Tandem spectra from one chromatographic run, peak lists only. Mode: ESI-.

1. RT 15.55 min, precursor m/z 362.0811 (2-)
[198.0750,0.19]
[141.0171,0.07]
[116.0718,1.00]
[59.0133,0.12]

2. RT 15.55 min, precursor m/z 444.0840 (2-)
[198.0750,0.57]
[141.0171,0.28]
[116.9726,0.02]
[116.0718,1.00]
[59.0133,0.18]

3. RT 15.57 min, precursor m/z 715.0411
[223.0202,0.06]
[141.0171,1.00]
[59.0133,0.14]

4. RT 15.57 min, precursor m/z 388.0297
[142.0204,0.66]
[141.0171,1.00]
[60.0167,0.19]
[59.0133,0.79]

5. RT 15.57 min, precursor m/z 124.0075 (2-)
[124.0075,1.00]
[106.9810,0.01]
[80.9649,0.01]
[79.9571,0.38]
[64.9698,0.01]

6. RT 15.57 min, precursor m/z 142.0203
[142.0204,0.02]
[60.0167,0.95]
[59.0133,1.00]

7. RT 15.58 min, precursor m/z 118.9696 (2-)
[118.9696,0.15]
[116.2866,0.02]
[115.7879,0.02]
[113.0147,0.02]
[92.1791,0.02]
[91.6344,0.10]
[91.6313,0.04]
[76.9697,0.15]
[72.7682,0.02]
[72.0820,0.02]
[66.6800,0.02]
[59.0133,1.00]
[58.8959,0.02]
[58.8804,0.01]
[57.4795,0.02]
[54.3117,0.02]

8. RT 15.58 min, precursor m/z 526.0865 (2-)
[198.0750,0.90]
[141.0171,0.52]
[116.9726,0.02]
[116.0718,1.00]
[59.0133,0.23]

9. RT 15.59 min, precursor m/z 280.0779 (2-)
[198.0750,0.09]
[141.0171,0.02]
[116.0718,1.00]
[59.0133,0.08]

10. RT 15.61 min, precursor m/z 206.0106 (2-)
[124.0075,1.00]
[79.9571,0.04]

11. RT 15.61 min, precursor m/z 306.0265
[142.0204,0.38]
[141.0171,0.39]
[60.0167,0.32]
[59.0133,1.00]

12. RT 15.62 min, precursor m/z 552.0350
[224.0235,0.01]
[223.0201,0.02]
[142.0204,0.39]
[141.0171,1.00]
[60.0166,0.04]
[59.0133,0.27]

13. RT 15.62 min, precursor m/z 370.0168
[206.0107,0.03]
[124.0075,1.00]
[79.9570,0.02]
[59.0133,0.02]

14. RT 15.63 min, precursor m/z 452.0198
[206.0106,0.11]
[141.0171,0.04]
[124.0074,1.00]
[79.9569,0.02]
[59.0133,0.03]

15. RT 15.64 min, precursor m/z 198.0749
[116.0718,1.00]
[59.0133,0.02]

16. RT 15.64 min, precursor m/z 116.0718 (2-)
[116.0718,1.00]

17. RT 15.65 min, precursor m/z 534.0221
[206.0106,0.20]
[141.0171,0.10]
[124.0075,1.00]
[79.9570,0.02]
[59.0133,0.05]

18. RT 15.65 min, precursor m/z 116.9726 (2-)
[116.9724,0.09]
[101.7616,0.02]
[100.1249,0.02]
[99.0088,0.03]
[91.6332,0.08]
[90.9870,0.02]
[78.0290,0.02]
[74.9615,0.02]
[73.0291,0.21]
[64.7062,0.02]
[59.0133,1.00]
[58.5748,0.02]
[51.4879,0.01]

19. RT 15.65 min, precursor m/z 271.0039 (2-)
[124.0075,1.00]
[79.9571,0.03]

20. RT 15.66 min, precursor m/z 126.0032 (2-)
[126.0033,1.00]
[108.9767,0.01]
[91.6323,0.01]
[82.9608,0.01]
[81.9529,0.35]
[66.9656,0.01]

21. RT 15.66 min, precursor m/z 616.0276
[206.0106,0.40]
[141.0171,0.22]
[124.0075,1.00]
[79.9569,0.01]
[59.0133,0.06]

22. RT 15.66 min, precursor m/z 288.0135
[124.0075,1.00]
[79.9570,0.02]

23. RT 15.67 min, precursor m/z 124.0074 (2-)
[124.0075,1.00]
[106.9809,0.01]
[80.9650,0.01]
[79.9571,0.34]
[64.9698,0.01]

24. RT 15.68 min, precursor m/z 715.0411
[223.0202,0.06]
[141.0171,1.00]
[59.0133,0.15]

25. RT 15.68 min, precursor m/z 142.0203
[142.0189,0.02]
[60.0167,0.96]
[59.0133,1.00]

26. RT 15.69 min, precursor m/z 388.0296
[142.0204,0.67]
[141.0171,1.00]
[60.0167,0.19]
[59.0133,0.81]

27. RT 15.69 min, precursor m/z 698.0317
[223.0201,0.01]
[206.0106,0.54]
[141.0171,0.32]
[124.0075,1.00]
[79.9569,0.01]
[59.0133,0.07]

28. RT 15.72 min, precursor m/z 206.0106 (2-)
[124.0075,1.00]
[79.9571,0.04]

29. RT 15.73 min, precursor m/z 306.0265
[142.0204,0.40]
[141.0171,0.39]
[60.0167,0.32]
[59.0133,1.00]

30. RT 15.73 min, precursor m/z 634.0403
[224.0236,0.02]
[223.0202,0.03]
[142.0204,0.32]
[141.0171,1.00]
[60.0166,0.04]
[59.0133,0.23]

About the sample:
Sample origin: Mus musculus
Instrument: Thermo Exactive Plus Orbitrap
Sample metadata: genotype: wild type; method: HILIC, negative mode; time: 9 h; material: bone marrow-derived macrophages; treatment: LPS; chromatography: HILIC; XBridge BEH Amide (150 x 2.1mm, 2.5um)
Dataset: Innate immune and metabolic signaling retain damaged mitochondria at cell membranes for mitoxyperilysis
